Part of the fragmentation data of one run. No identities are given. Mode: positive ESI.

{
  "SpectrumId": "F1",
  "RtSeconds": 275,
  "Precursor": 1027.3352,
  "data": [[516.296,100],[498.287,89],[480.277,49],[462.267,31],[499.295,10],[517.305,10],[1013.581,9],[481.278,6],[463.268,5]]
}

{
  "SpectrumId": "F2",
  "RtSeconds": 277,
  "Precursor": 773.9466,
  "data": [[462.267,100],[480.278,74],[498.289,61],[516.299,31],[463.272,28],[499.292,21],[481.282,21],[337.253,12],[464.266,9],[517.304,8],[482.279,6],[500.287,5]]
}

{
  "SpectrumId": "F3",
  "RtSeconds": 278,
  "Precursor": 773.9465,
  "data": [[462.267,100],[480.278,72],[498.288,57],[463.270,28],[516.298,28],[481.282,17],[499.291,15],[517.304,11],[337.252,11],[464.265,9],[500.293,6],[482.285,4],[518.305,3]]
}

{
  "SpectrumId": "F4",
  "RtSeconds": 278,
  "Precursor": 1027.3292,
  "data": [[498.287,100],[516.298,90],[480.276,51],[462.267,38],[499.285,11],[517.299,11],[463.274,8],[481.276,8],[1013.588,6],[516.236,5]]
}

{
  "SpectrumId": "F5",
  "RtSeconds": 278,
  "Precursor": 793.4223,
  "data": [[462.269,100],[480.278,33],[538.275,27],[463.269,26],[498.288,23],[539.289,16],[516.295,16],[319.241,13],[499.298,12],[337.246,12],[464.262,9],[413.267,8],[481.290,8],[465.274,7],[482.280,7],[793.415,7],[260.101,6],[464.232,6]]
}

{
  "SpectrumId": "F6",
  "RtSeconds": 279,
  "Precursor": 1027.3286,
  "data": [[498.289,100],[516.300,89],[480.277,65],[462.266,52],[517.300,14],[463.270,13],[499.293,12],[481.279,9],[538.278,7],[1013.574,6],[516.224,4],[533.328,3]]
}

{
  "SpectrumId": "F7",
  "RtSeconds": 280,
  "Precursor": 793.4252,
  "data": [[462.264,100],[480.276,43],[538.279,40],[463.269,39],[498.293,31],[481.282,20],[464.273,17],[500.283,16],[337.257,15],[227.176,14],[499.311,14],[229.123,13],[520.262,11],[564.303,11],[516.307,11],[554.255,11],[245.121,10],[314.142,10]]
}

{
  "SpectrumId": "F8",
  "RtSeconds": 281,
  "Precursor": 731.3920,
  "data": [[263.140,100],[264.139,22],[462.269,16],[376.222,13],[463.273,8],[337.256,6],[219.084,6],[277.152,6],[132.104,5],[503.284,5],[126.026,4],[430.284,4],[512.318,4],[227.179,4],[480.275,4],[169.132,3]]
}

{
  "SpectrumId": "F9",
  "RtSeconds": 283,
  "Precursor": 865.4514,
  "data": [[553.299,100],[535.289,97],[462.268,30],[536.289,28],[554.303,22],[700.376,19],[436.220,16],[610.326,13],[454.232,10],[463.275,10],[480.273,8],[120.084,8],[611.334,8],[724.369,7],[481.273,7],[280.171,6],[337.255,6],[520.265,6]]
}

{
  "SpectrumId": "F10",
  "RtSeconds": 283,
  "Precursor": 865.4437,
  "data": [[436.218,100],[535.287,93],[462.271,38],[536.295,33],[295.140,23],[553.299,22],[280.170,19],[181.099,19],[610.320,18],[129.101,17],[437.217,17],[256.130,17],[298.179,15],[454.230,15],[199.104,14],[394.211,14],[337.255,12],[480.275,11]]
}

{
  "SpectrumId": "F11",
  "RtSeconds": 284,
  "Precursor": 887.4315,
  "data": [[887.423,100],[462.268,56],[463.275,24],[480.278,23],[208.060,13],[311.178,12],[554.252,11],[498.285,11],[337.248,10],[463.230,10],[263.129,9],[884.491,9],[185.165,9],[481.281,9],[554.291,9],[215.139,9],[471.280,9],[338.249,8]]
}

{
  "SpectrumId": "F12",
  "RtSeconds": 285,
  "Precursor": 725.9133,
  "data": [[231.169,100],[419.251,52],[201.122,48],[592.824,38],[651.369,31],[651.864,31],[593.326,28],[270.143,28],[601.829,28],[332.216,26],[462.270,23],[480.279,22],[605.348,18],[602.320,17],[725.918,17],[507.785,15],[456.247,14],[652.358,13]]
}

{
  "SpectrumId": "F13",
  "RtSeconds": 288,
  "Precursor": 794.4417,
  "data": [[263.138,100],[227.174,73],[419.231,65],[199.178,52],[86.095,40],[249.122,39],[532.319,35],[326.241,34],[129.101,34],[401.219,27],[514.298,25],[420.233,24],[264.138,23],[136.074,22],[362.206,19],[504.324,18],[425.314,17],[215.139,16]]
}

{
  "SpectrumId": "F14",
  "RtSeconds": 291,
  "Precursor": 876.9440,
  "data": [[374.201,100],[401.166,91],[445.240,74],[500.234,71],[285.156,50],[257.161,42],[747.368,36],[330.129,35],[260.159,31],[356.193,29],[446.241,29],[161.090,29],[796.906,27],[716.327,26],[832.425,25],[186.121,20],[690.349,19],[747.871,19]]
}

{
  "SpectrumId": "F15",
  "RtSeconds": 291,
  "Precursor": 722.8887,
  "data": [[300.156,100],[187.073,68],[272.162,40],[573.313,32],[301.159,29],[86.098,25],[573.821,22],[129.102,19],[254.148,19],[375.226,19],[169.097,18],[468.252,14],[260.198,14],[397.211,13],[722.899,13],[379.196,11],[282.145,11],[520.315,8]]
}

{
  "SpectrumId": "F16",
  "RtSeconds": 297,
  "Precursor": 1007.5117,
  "data": [[466.315,100],[430.294,59],[412.285,42],[467.316,39],[448.307,37],[488.300,36],[1007.515,34],[449.316,14],[462.261,13],[413.298,12],[337.263,11],[431.307,10],[483.339,9],[397.179,9],[734.389,9],[711.300,7],[850.755,7],[932.646,7]]
}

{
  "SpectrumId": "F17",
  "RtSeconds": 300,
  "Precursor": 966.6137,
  "data": [[430.294,100],[412.285,99],[464.282,82],[466.324,50],[467.322,35],[448.303,34],[475.177,24],[466.209,24],[431.300,19],[413.289,15],[482.286,15],[465.288,14],[430.242,11],[299.142,11],[449.312,11],[432.305,10],[337.252,8],[201.122,8]]
}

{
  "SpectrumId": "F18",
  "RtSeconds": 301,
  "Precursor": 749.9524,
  "data": [[464.281,100],[465.284,39],[482.294,37],[466.281,8],[483.294,8],[500.301,7],[501.303,4],[484.288,3],[463.270,3]]
}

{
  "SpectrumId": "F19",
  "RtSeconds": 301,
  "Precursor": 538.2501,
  "data": [[538.249,100],[520.241,25],[502.243,11],[536.231,9],[148.004,8],[208.061,7],[377.250,6],[484.237,6],[521.239,6],[503.230,5],[146.116,5],[413.265,5],[360.245,5],[403.203,4],[178.159,4],[428.266,4],[443.333,4],[283.229,4]]
}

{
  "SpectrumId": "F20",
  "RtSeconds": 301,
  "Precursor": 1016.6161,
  "data": [[482.292,100],[464.284,99],[522.283,56],[500.303,51],[483.295,50],[517.331,46],[465.288,41],[1000.601,34],[516.303,27],[498.297,26],[999.602,23],[501.306,22],[484.293,20],[480.274,19],[466.285,17],[500.252,14],[499.294,13],[462.278,12]]
}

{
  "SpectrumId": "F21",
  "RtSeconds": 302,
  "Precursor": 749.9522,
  "data": [[464.282,100],[482.291,35],[465.287,25],[500.305,9],[483.298,7],[464.216,6],[466.282,6],[484.295,5],[288.134,4]]
}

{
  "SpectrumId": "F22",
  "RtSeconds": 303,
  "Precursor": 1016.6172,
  "data": [[464.280,100],[482.288,73],[500.302,62],[999.601,47],[517.329,38],[516.303,38],[483.295,34],[498.280,31],[465.271,24],[501.308,21],[518.331,19],[522.304,18],[466.298,16],[522.270,16],[622.035,13],[1000.597,13],[480.285,12],[481.283,12]]
}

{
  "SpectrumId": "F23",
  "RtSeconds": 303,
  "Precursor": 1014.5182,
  "data": [[464.282,100],[482.297,77],[500.305,54],[522.282,36],[999.604,35],[465.287,26],[480.279,25],[1000.614,21],[516.300,21],[501.318,19],[498.289,18],[483.294,17],[517.313,14],[499.299,14],[466.292,12],[524.277,11],[523.283,10],[484.296,9]]
}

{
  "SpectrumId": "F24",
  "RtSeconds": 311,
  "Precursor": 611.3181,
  "data": [[201.123,100],[229.113,32],[330.177,12],[171.072,12],[177.049,12],[217.082,12],[129.099,9],[161.095,9],[110.069,9],[136.082,9],[259.090,8],[255.208,8],[352.153,8],[202.114,8],[98.024,7],[251.103,7],[140.037,7],[167.087,7]]
}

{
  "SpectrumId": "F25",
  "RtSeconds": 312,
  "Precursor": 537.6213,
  "data": [[201.125,100],[129.104,30],[136.076,24],[175.117,19],[502.263,18],[518.292,17],[229.119,16],[413.271,14],[379.307,13],[202.127,12],[484.347,12],[148.004,11],[171.078,11],[126.022,10],[388.187,10],[502.344,10],[207.108,9],[504.254,9]]
}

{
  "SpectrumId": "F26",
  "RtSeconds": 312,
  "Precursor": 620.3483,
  "data": [[540.005,100],[477.989,48],[558.015,38],[475.992,27],[229.099,25],[455.987,25],[201.108,24],[415.971,22],[393.967,21],[199.179,13],[413.970,13],[541.013,12],[331.950,10],[342.182,8],[457.983,8],[478.981,7],[230.104,6],[329.958,6]]
}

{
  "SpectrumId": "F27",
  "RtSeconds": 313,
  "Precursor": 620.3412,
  "data": [[540.007,100],[477.989,50],[558.016,34],[475.995,28],[393.969,28],[455.987,20],[415.975,17],[541.002,15],[413.973,13],[291.941,10],[478.991,9],[351.960,9],[331.954,9],[352.941,8],[559.023,7],[353.959,7],[289.942,6],[457.989,6]]
}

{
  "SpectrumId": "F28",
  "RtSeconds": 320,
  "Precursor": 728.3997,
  "data": [[187.108,100],[350.172,12],[173.130,11],[166.087,10],[136.075,9],[185.124,9],[201.092,8],[209.099,8],[263.142,8],[402.224,8],[131.059,7],[500.259,7],[215.142,7],[161.086,7],[287.111,7],[298.245,7],[84.078,7],[311.236,7]]
}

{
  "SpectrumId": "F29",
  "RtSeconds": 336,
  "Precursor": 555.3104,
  "data": [[555.304,100],[333.213,19],[159.112,16],[129.104,15],[120.079,14],[187.110,11],[189.163,11],[520.260,10],[167.090,9],[84.042,8],[270.152,7],[504.278,7],[130.082,7],[95.077,7],[225.135,7],[242.190,7],[159.075,7],[351.152,7]]
}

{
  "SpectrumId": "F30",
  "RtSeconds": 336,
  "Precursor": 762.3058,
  "data": [[475.173,100],[299.137,92],[476.173,30],[184.073,11],[477.170,11],[120.081,10],[171.113,9],[217.140,9],[300.143,8],[288.127,8],[477.198,7],[155.079,7],[585.266,7],[404.224,7],[143.119,6],[441.312,6],[760.465,6],[228.142,6]]
}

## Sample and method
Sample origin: Mus musculus
Instrument: maXis
This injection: treatment: gavage of Glycocholic acid; material: duodenum; background: antibiotic treated (ampicillin, vancomycin, neomycin, metronidazole); extract: methanol-water (7:3); health: healthy; method: C18 reverse phase, ESI positive, maXis Impact HD
Dataset: Antibiotic Mice All Tissue
Repository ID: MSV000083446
